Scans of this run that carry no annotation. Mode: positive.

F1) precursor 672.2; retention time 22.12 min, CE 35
n,m/z,RelativeIntensity
1,332.9,5
2,347.2,49
3,348.1,47
4,451.1,5
5,452.1,20
6,495.2,37
7,496.1,100

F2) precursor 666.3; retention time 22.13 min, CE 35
n,m/z,RelativeIntensity
1,210.3,17
2,264.1,23
3,265.3,52
4,270.9,18
5,276.3,17
6,309.3,36
7,311.2,26
8,340.1,13
9,441.2,20
10,484.9,33
11,504.5,44
12,534.5,19
13,543.2,28
14,568.7,24
15,619.6,13
16,621.5,26
17,626.5,71
18,628.7,37
19,629.9,63
20,638.4,22
21,647.4,50
22,648.2,100

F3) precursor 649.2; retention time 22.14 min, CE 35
n,m/z,RelativeIntensity
1,229.0,30
2,285.2,75
3,347.0,52
4,349.2,55
5,401.5,26
6,419.7,53
7,429.3,49
8,430.9,100
9,487.9,19
10,501.0,19
11,507.0,55
12,518.2,19
13,519.9,21
14,563.2,58
15,604.2,32
16,631.5,55

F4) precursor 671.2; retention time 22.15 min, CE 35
n,m/z,RelativeIntensity
1,332.1,6
2,347.2,100
3,451.3,4
4,495.2,24
5,509.0,4

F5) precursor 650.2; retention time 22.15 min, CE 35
n,m/z,RelativeIntensity
1,192.2,16
2,207.5,13
3,220.2,8
4,276.2,14
5,289.5,14
6,361.2,28
7,393.4,10
8,430.3,9
9,447.0,25
10,470.3,10
11,474.3,100
12,485.6,12
13,503.5,9
14,504.2,8
15,535.1,10
16,563.0,13
17,575.3,24
18,603.7,10
19,614.3,9
20,618.3,38
21,620.5,50
22,632.2,17

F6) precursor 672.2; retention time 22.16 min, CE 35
n,m/z,RelativeIntensity
1,332.7,8
2,333.4,5
3,347.0,85
4,348.2,100
5,376.8,3
6,390.1,4
7,409.3,3
8,452.1,11
9,492.2,6
10,495.2,25
11,496.2,63
12,509.9,12
13,528.0,3
14,626.3,6
15,628.3,6
16,644.1,6
17,645.5,5
18,654.2,4

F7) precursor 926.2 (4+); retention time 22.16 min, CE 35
n,m/z,RelativeIntensity
1,861.5,15
2,883.2,14
3,885.3,14
4,890.0,17
5,893.0,19
6,897.6,49
7,907.5,14
8,1079.6,14
9,1121.0,20
10,1126.8,29
11,1134.1,16
12,1137.5,18
13,1153.2,16
14,1154.2,24
15,1166.3,21
16,1183.4,27
17,1185.3,14
18,1186.0,39
19,1190.6,15
20,1191.4,27
21,1192.5,16
22,1196.9,100

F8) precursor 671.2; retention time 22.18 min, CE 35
n,m/z,RelativeIntensity
1,332.2,4
2,347.1,100
3,389.2,3
4,495.2,10
5,508.9,5

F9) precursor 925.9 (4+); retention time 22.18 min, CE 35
n,m/z,RelativeIntensity
1,861.1,17
2,889.7,40
3,890.7,18
4,897.9,19
5,898.5,16
6,1078.6,18
7,1116.6,28
8,1127.1,17
9,1134.3,17
10,1137.7,28
11,1147.9,15
12,1150.4,15
13,1154.1,23
14,1173.9,22
15,1182.9,24
16,1183.6,23
17,1185.8,52
18,1186.5,24
19,1190.7,20
20,1195.8,15
21,1196.9,100
22,1202.0,21

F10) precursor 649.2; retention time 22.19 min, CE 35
n,m/z,RelativeIntensity
1,207.2,47
2,210.1,27
3,285.2,37
4,401.0,52
5,423.5,60
6,425.0,25
7,427.0,28
8,429.2,33
9,437.4,50
10,474.0,17
11,484.4,19
12,497.4,47
13,534.3,36
14,553.4,67
15,559.1,100
16,574.4,40
17,597.3,17
18,613.1,52
19,620.4,46
20,629.1,27

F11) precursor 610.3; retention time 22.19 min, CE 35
n,m/z,RelativeIntensity
1,174.2,4
2,195.1,19
3,236.2,9
4,336.2,3
5,365.2,14
6,366.3,6
7,368.2,12
8,397.2,96
9,398.2,26
10,434.2,3
11,436.2,14
12,448.1,100
13,449.2,25
14,577.2,23
15,578.3,9

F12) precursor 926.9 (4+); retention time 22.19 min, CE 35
n,m/z,RelativeIntensity
1,872.9,30
2,886.0,33
3,889.2,34
4,889.9,50
5,893.9,34
6,901.8,52
7,1084.3,26
8,1112.9,28
9,1119.2,29
10,1121.2,37
11,1134.7,33
12,1137.3,32
13,1138.5,32
14,1144.7,26
15,1153.2,40
16,1167.5,31
17,1185.7,65
18,1186.6,60
19,1195.9,59
20,1196.9,100
21,1197.6,66
22,1202.3,54

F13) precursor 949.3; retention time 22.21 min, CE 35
n,m/z,RelativeIntensity
1,309.3,22
2,331.1,13
3,345.2,18
4,347.2,88
5,359.3,29
6,389.1,100
7,429.5,13
8,479.2,50
9,561.4,14
10,592.3,18
11,641.1,25
12,654.5,17
13,657.7,15
14,722.3,17
15,739.4,38
16,768.2,12
17,786.5,10
18,790.5,19
19,806.4,11
20,816.8,15
21,888.7,11
22,916.2,15

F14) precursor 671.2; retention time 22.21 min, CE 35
n,m/z,RelativeIntensity
1,332.3,6
2,347.2,100
3,495.2,11
4,508.7,4

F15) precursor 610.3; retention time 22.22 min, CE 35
n,m/z,RelativeIntensity
1,195.1,18
2,236.1,9
3,365.2,12
4,366.2,5
5,368.2,11
6,397.2,98
7,398.2,22
8,436.1,14
9,448.2,100
10,449.2,23
11,577.2,23
12,578.2,8
13,592.2,3

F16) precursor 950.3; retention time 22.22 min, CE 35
n,m/z,RelativeIntensity
1,342.2,69
2,347.2,31
3,388.9,34
4,390.3,100
5,425.1,42
6,429.4,34
7,432.2,46
8,448.1,44
9,479.1,82
10,480.0,73
11,517.1,61
12,592.9,23
13,723.4,75
14,750.4,31
15,820.1,72
16,839.2,36
17,867.8,59
18,874.9,38
19,908.4,36
20,913.6,69
21,918.2,23
22,931.5,37

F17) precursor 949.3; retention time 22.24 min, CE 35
n,m/z,RelativeIntensity
1,345.2,10
2,346.0,7
3,347.1,42
4,359.3,10
5,374.2,7
6,389.1,20
7,410.0,8
8,432.2,7
9,461.2,9
10,479.1,100
11,497.4,6
12,511.5,6
13,592.2,6
14,604.8,8
15,700.4,6
16,770.0,8
17,799.3,11
18,817.8,6
19,864.4,47
20,905.6,12
21,917.4,12
22,930.8,6

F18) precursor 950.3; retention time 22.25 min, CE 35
n,m/z,RelativeIntensity
1,309.2,15
2,348.0,42
3,389.2,55
4,390.4,30
5,443.3,24
6,461.3,16
7,479.4,88
8,480.2,51
9,501.5,22
10,503.4,18
11,641.0,33
12,641.8,38
13,683.3,26
14,723.5,56
15,749.9,17
16,768.5,43
17,818.6,35
18,895.0,100
19,914.4,20
20,917.4,56
21,918.4,35
22,932.3,21

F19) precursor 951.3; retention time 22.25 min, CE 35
n,m/z,RelativeIntensity
1,390.2,81
2,417.2,22
3,456.5,19
4,524.4,54
5,612.2,33
6,627.6,61
7,643.2,30
8,757.3,100
9,762.1,34
10,788.5,59
11,816.1,26
12,832.6,38
13,841.4,61
14,865.2,30
15,870.5,19
16,928.6,66
17,933.2,53
18,934.1,50

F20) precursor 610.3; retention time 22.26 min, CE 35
n,m/z,RelativeIntensity
1,174.2,4
2,195.1,20
3,224.2,3
4,236.1,10
5,365.2,17
6,366.3,6
7,368.2,13
8,369.3,4
9,397.2,95
10,398.2,27
11,434.3,3
12,436.1,15
13,437.1,4
14,448.1,100
15,449.2,25
16,577.2,24
17,578.2,9
18,592.2,4

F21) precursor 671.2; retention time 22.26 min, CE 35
n,m/z,RelativeIntensity
1,332.1,11
2,333.2,4
3,347.1,100
4,451.2,6
5,494.1,15
6,495.1,17
7,509.1,7
8,585.7,4

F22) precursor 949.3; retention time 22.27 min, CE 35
n,m/z,RelativeIntensity
1,301.3,8
2,309.2,26
3,330.1,9
4,332.3,18
5,345.9,14
6,347.1,58
7,359.2,15
8,389.3,100
9,397.4,6
10,441.2,7
11,461.4,7
12,479.2,65
13,592.3,12
14,641.0,10
15,743.5,9
16,775.2,7
17,788.2,23
18,799.0,7
19,817.3,14
20,819.5,7
21,859.1,13
22,917.2,12

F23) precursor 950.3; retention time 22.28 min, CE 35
n,m/z,RelativeIntensity
1,309.7,33
2,332.0,48
3,346.9,46
4,360.4,48
5,365.2,23
6,425.2,21
7,462.3,100
8,480.1,29
9,508.3,27
10,515.7,39
11,584.1,50
12,723.4,46
13,733.5,42
14,737.5,25
15,755.3,19
16,788.2,77
17,803.6,40
18,817.6,19
19,855.8,30
20,864.6,22
21,905.3,40
22,920.1,35

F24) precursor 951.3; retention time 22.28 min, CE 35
n,m/z,RelativeIntensity
1,390.1,18
2,399.0,8
3,451.4,7
4,476.2,28
5,505.3,19
6,561.7,14
7,591.1,17
8,639.3,22
9,641.5,20
10,655.5,25
11,660.2,10
12,704.3,21
13,706.1,6
14,724.0,11
15,797.3,8
16,822.4,29
17,859.4,37
18,871.5,16
19,888.7,14
20,892.6,100
21,915.7,12
22,919.2,31

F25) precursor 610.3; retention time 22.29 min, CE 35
n,m/z,RelativeIntensity
1,195.1,17
2,236.1,11
3,365.3,13
4,366.2,5
5,368.2,11
6,369.3,3
7,397.2,94
8,398.2,24
9,434.1,3
10,436.1,13
11,448.1,100
12,449.1,21
13,577.2,24
14,578.4,8

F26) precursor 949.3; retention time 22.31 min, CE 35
n,m/z,RelativeIntensity
1,308.8,13
2,347.1,90
3,358.4,6
4,359.4,9
5,389.3,70
6,413.1,10
7,429.2,7
8,479.1,41
9,571.2,9
10,592.6,16
11,595.6,12
12,633.3,26
13,640.6,24
14,654.4,9
15,722.4,30
16,749.5,100
17,787.4,8
18,852.7,14
19,862.5,15
20,899.5,14
21,904.4,16
22,923.7,7

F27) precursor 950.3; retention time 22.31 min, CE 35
n,m/z,RelativeIntensity
1,332.2,43
2,347.3,79
3,389.3,26
4,479.0,44
5,480.3,52
6,494.4,42
7,521.5,18
8,593.5,24
9,594.3,29
10,642.2,72
11,723.4,34
12,750.5,33
13,756.2,50
14,769.4,74
15,782.1,74
16,820.8,75
17,836.2,49
18,847.2,52
19,875.6,58
20,925.7,100
21,931.3,91

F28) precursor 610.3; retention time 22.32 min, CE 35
n,m/z,RelativeIntensity
1,195.1,16
2,236.2,9
3,365.2,12
4,366.2,5
5,368.3,11
6,397.2,100
7,398.3,22
8,434.3,3
9,436.1,15
10,437.3,3
11,448.1,99
12,449.1,25
13,577.2,24
14,578.4,10

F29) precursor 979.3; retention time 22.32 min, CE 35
n,m/z,RelativeIntensity
1,321.0,9
2,329.1,32
3,339.0,5
4,345.1,14
5,347.2,100
6,359.2,24
7,389.1,25
8,471.3,5
9,479.1,55
10,500.9,18
11,516.0,7
12,557.5,22
13,671.5,10
14,705.9,10
15,748.4,32
16,769.2,7
17,779.2,7
18,803.1,10
19,817.3,10
20,822.7,13
21,839.8,10
22,942.1,5

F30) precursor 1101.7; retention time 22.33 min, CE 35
n,m/z,RelativeIntensity
1,339.2,8
2,485.2,17
3,486.1,9
4,504.1,8
5,514.2,4
6,607.2,14
7,632.3,3
8,647.2,30
9,665.3,100
10,834.4,4
11,891.3,7
12,970.5,5
13,1043.5,15
14,1083.6,24

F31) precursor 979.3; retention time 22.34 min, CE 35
n,m/z,RelativeIntensity
1,332.0,16
2,346.2,7
3,347.2,34
4,371.2,7
5,389.3,63
6,470.5,8
7,479.2,100
8,501.1,9
9,595.3,9
10,637.0,8
11,654.7,10
12,799.1,8
13,810.6,15
14,816.6,20
15,846.3,10
16,861.5,12
17,874.9,9
18,886.7,23
19,928.9,9
20,934.6,25
21,944.0,20
22,960.8,47

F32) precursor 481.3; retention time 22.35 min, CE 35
n,m/z,RelativeIntensity
1,303.2,14
2,371.3,78
3,427.2,16
4,445.2,100
5,463.3,28

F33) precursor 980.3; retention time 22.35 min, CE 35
n,m/z,RelativeIntensity
1,339.9,11
2,347.9,50
3,389.1,100
4,390.1,16
5,426.2,57
6,444.4,35
7,480.4,85
8,533.9,29
9,625.1,23
10,790.0,41
11,817.8,27
12,843.4,15
13,948.7,40

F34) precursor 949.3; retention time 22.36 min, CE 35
n,m/z,RelativeIntensity
1,340.2,14
2,389.1,33
3,409.2,15
4,460.3,28
5,505.5,34
6,507.3,23
7,511.0,13
8,522.2,17
9,592.4,41
10,617.0,35
11,635.2,12
12,722.4,67
13,723.3,79
14,739.7,41
15,772.3,12
16,786.3,24
17,787.0,69
18,809.3,19
19,872.4,24
20,896.0,54
21,930.9,98
22,934.2,100

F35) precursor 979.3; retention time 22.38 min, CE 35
n,m/z,RelativeIntensity
1,331.4,5
2,339.2,79
3,344.1,5
4,347.2,15
5,359.3,40
6,389.2,100
7,443.2,15
8,461.2,8
9,470.5,11
10,479.1,87
11,491.3,9
12,523.2,21
13,580.6,17
14,641.1,38
15,655.1,6
16,671.5,10
17,719.3,10
18,737.1,15
19,787.0,26
20,817.4,11
21,842.4,15
22,946.2,21

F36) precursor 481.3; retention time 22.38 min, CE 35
n,m/z,RelativeIntensity
1,303.2,14
2,371.3,72
3,427.3,17
4,445.1,100
5,463.2,27

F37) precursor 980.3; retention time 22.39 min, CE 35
n,m/z,RelativeIntensity
1,347.2,11
2,359.0,24
3,389.2,34
4,390.0,32
5,479.1,22
6,480.1,39
7,589.4,26
8,651.1,39
9,711.5,30
10,817.9,53
11,833.4,26
12,846.8,38
13,852.9,69
14,874.5,23
15,878.9,36
16,880.9,35
17,885.9,17
18,893.0,92
19,914.1,100
20,933.6,16
21,951.4,16
22,961.2,30

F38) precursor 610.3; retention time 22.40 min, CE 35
n,m/z,RelativeIntensity
1,174.2,3
2,195.1,17
3,236.1,9
4,365.3,14
5,366.3,4
6,368.1,12
7,397.2,95
8,398.2,21
9,436.1,12
10,448.2,100
11,449.2,23
12,577.2,22
13,578.2,9
14,592.3,3

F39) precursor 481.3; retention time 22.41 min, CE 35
n,m/z,RelativeIntensity
1,303.2,13
2,371.2,86
3,427.1,13
4,445.2,100
5,462.3,3
6,463.2,35

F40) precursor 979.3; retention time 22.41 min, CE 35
n,m/z,RelativeIntensity
1,339.1,100
2,346.1,45
3,347.2,80
4,359.2,30
5,389.3,71
6,433.0,23
7,470.9,17
8,497.2,56
9,693.3,25
10,741.5,52
11,759.2,32
12,792.6,21
13,798.0,13
14,802.4,24
15,828.0,17
16,864.0,25
17,865.8,36
18,888.1,24
19,918.1,41
20,943.1,34
21,946.1,29
22,950.3,41

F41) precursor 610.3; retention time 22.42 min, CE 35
n,m/z,RelativeIntensity
1,195.1,15
2,236.2,9
3,365.3,13
4,366.3,6
5,368.1,12
6,369.2,3
7,397.2,90
8,398.2,20
9,436.2,13
10,437.2,3
11,448.2,100
12,449.2,21
13,577.2,19
14,578.3,8

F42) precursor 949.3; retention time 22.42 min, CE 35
n,m/z,RelativeIntensity
1,326.3,28
2,344.8,36
3,359.1,38
4,389.0,20
5,445.9,25
6,479.3,100
7,486.3,17
8,592.4,44
9,613.6,38
10,647.1,16
11,682.3,21
12,700.3,29
13,722.2,49
14,723.7,21
15,739.4,15
16,751.3,19
17,773.2,25
18,819.0,23
19,834.3,28
20,852.1,17
21,885.5,18
22,930.6,33

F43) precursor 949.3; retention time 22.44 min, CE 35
n,m/z,RelativeIntensity
1,307.3,20
2,309.1,35
3,321.2,16
4,331.8,22
5,344.3,32
6,345.2,46
7,347.0,59
8,359.1,23
9,389.1,100
10,415.5,20
11,468.3,18
12,479.1,42
13,592.6,22
14,598.8,23
15,641.1,32
16,739.5,36
17,749.6,37
18,758.4,27
19,767.2,35
20,863.2,22
21,885.8,23
22,930.7,16

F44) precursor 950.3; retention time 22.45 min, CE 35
n,m/z,RelativeIntensity
1,309.1,68
2,347.1,60
3,348.4,75
4,360.1,25
5,389.0,40
6,389.7,46
7,449.2,31
8,480.0,77
9,593.4,57
10,637.4,25
11,641.1,56
12,671.4,27
13,729.5,36
14,736.8,57
15,774.3,28
16,818.5,24
17,860.5,42
18,883.4,34
19,895.5,48
20,899.9,23
21,931.7,100
22,933.3,38

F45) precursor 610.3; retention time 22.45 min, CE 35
n,m/z,RelativeIntensity
1,174.1,4
2,192.2,3
3,195.1,17
4,236.2,10
5,365.2,16
6,366.2,4
7,368.2,11
8,397.3,92
9,398.3,26
10,436.2,12
11,437.2,4
12,448.2,100
13,449.2,24
14,577.2,22
15,578.2,8
16,591.4,3

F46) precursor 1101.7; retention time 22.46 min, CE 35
n,m/z,RelativeIntensity
1,339.2,4
2,391.3,3
3,485.2,15
4,486.2,5
5,504.2,6
6,514.3,4
7,536.3,3
8,598.3,5
9,607.2,11
10,632.3,4
11,647.3,29
12,664.7,9
13,665.3,100
14,891.4,6
15,892.3,8
16,970.4,3
17,988.4,4
18,1043.4,16
19,1083.5,23

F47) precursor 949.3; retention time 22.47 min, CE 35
n,m/z,RelativeIntensity
1,309.1,60
2,344.8,10
3,346.3,21
4,347.3,12
5,348.0,8
6,359.5,10
7,389.2,71
8,443.0,18
9,453.4,14
10,479.2,100
11,507.3,10
12,618.2,19
13,641.1,69
14,665.4,18
15,755.3,13
16,758.0,20
17,773.5,11
18,804.5,14
19,828.2,8
20,916.4,9
21,919.9,9
22,932.9,19

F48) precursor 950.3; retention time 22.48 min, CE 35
n,m/z,RelativeIntensity
1,309.1,46
2,317.2,5
3,331.1,4
4,332.1,11
5,346.1,10
6,347.2,100
7,359.3,3
8,389.2,44
9,440.9,10
10,479.2,63
11,509.0,8
12,521.1,4
13,641.1,6
14,655.1,4
15,716.2,3
16,738.0,4
17,816.1,3
18,816.8,4
19,849.2,4

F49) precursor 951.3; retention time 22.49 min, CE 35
n,m/z,RelativeIntensity
1,379.0,25
2,389.2,21
3,472.1,24
4,540.5,21
5,641.7,19
6,752.9,56
7,754.4,89
8,757.3,20
9,771.1,29
10,773.2,28
11,789.7,31
12,795.3,32
13,804.5,70
14,818.0,21
15,820.5,23
16,839.8,23
17,859.8,40
18,888.5,21
19,911.5,25
20,922.7,100
21,929.2,21
22,933.0,37

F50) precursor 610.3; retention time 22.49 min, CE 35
n,m/z,RelativeIntensity
1,174.2,4
2,195.1,19
3,224.2,4
4,236.2,9
5,365.2,14
6,366.3,6
7,368.2,11
8,397.2,94
9,398.2,25
10,436.0,14
11,437.2,3
12,448.2,100
13,449.2,24
14,577.2,21
15,578.3,9
16,592.2,4

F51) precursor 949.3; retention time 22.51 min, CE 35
n,m/z,RelativeIntensity
1,309.2,36
2,344.4,7
3,347.3,19
4,359.2,7
5,389.2,80
6,430.1,10
7,462.2,7
8,478.0,9
9,479.1,100
10,541.2,9
11,625.2,11
12,701.7,26
13,705.5,16
14,733.1,7
15,817.6,9
16,820.0,30
17,838.1,21
18,867.0,8
19,881.3,13
20,887.3,33
21,889.5,14
22,931.0,24

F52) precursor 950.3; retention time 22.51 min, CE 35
n,m/z,RelativeIntensity
1,309.0,86
2,310.1,12
3,316.0,17
4,332.1,20
5,345.9,22
6,347.2,51
7,359.3,54
8,360.2,14
9,389.1,36
10,471.3,13
11,479.2,100
12,491.2,18
13,509.1,18
14,578.2,26
15,641.1,18
16,670.4,11
17,733.5,20
18,752.5,14
19,761.1,12
20,792.7,18
21,827.8,17
22,856.4,13

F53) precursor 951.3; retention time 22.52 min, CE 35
n,m/z,RelativeIntensity
1,586.8,37
2,609.7,40
3,649.1,59
4,722.1,36
5,741.2,39
6,778.9,48
7,798.6,58
8,826.1,32
9,853.7,47
10,874.9,46
11,876.6,99
12,878.9,100
13,892.2,40
14,902.6,31
15,903.6,46
16,905.7,55
17,913.8,37
18,920.3,34
19,921.3,48
20,922.7,71
21,930.6,30
22,932.2,48

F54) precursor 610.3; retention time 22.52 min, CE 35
n,m/z,RelativeIntensity
1,174.2,3
2,195.0,19
3,224.2,4
4,236.2,10
5,365.2,14
6,366.3,5
7,368.2,12
8,397.2,96
9,398.2,26
10,436.1,12
11,448.2,100
12,449.3,25
13,577.2,24
14,578.3,10

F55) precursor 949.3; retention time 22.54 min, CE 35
n,m/z,RelativeIntensity
1,309.2,29
2,317.0,12
3,346.0,31
4,347.0,36
5,359.2,16
6,389.2,48
7,471.1,11
8,479.2,32
9,619.0,17
10,640.9,36
11,655.1,17
12,683.0,19
13,687.1,12
14,722.5,20
15,725.3,12
16,728.3,19
17,729.4,14
18,739.5,16
19,838.1,35
20,906.2,16
21,909.8,23
22,911.1,100

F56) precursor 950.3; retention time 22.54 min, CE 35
n,m/z,RelativeIntensity
1,362.3,17
2,476.2,16
3,479.2,12
4,487.4,31
5,489.6,16
6,503.4,20
7,513.8,11
8,593.3,12
9,750.6,40
10,754.4,12
11,758.5,15
12,783.9,16
13,833.2,22
14,853.2,18
15,867.0,53
16,869.1,26
17,888.9,20
18,890.0,40
19,921.5,57
20,929.1,43
21,930.3,100
22,931.5,13

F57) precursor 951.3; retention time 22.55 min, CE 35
n,m/z,RelativeIntensity
1,569.7,46
2,724.2,39
3,741.7,86
4,758.2,30
5,781.2,77
6,788.9,35
7,796.0,33
8,803.5,72
9,805.1,35
10,815.9,47
11,820.0,43
12,832.8,47
13,834.7,100
14,838.4,71
15,850.7,87
16,853.5,58
17,875.2,83
18,888.7,49
19,900.8,64
20,919.5,54
21,922.9,57
22,933.4,55

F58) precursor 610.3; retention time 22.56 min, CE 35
n,m/z,RelativeIntensity
1,195.1,17
2,236.2,8
3,365.3,13
4,366.3,5
5,368.2,9
6,369.3,3
7,397.2,91
8,398.3,26
9,436.2,13
10,448.2,100
11,449.3,20
12,577.3,23
13,578.3,9
14,592.3,3

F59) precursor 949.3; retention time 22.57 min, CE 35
n,m/z,RelativeIntensity
1,332.5,17
2,347.1,43
3,350.2,18
4,359.0,22
5,451.1,25
6,479.1,55
7,505.6,15
8,515.6,29
9,592.6,100
10,593.6,33
11,600.9,36
12,655.4,22
13,722.5,41
14,731.9,19
15,739.4,24
16,740.4,35
17,749.4,29
18,764.8,43
19,785.6,31
20,916.3,17
21,921.5,49
22,929.9,42

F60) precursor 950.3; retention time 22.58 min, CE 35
n,m/z,RelativeIntensity
1,285.5,20
2,309.1,38
3,332.1,21
4,426.2,26
5,429.3,19
6,452.2,24
7,467.3,29
8,470.9,20
9,593.5,27
10,609.7,35
11,710.8,50
12,721.1,22
13,723.2,40
14,733.4,50
15,739.6,35
16,774.4,32
17,874.9,43
18,880.9,39
19,898.7,61
20,902.0,100
21,909.8,36
22,910.6,43

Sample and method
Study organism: Spinacia oleracea
Acquired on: LTQ-FT (Thermo Fisher Scientific)
This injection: tissue: leaf; treatment: normal film; cultivar: Nihon
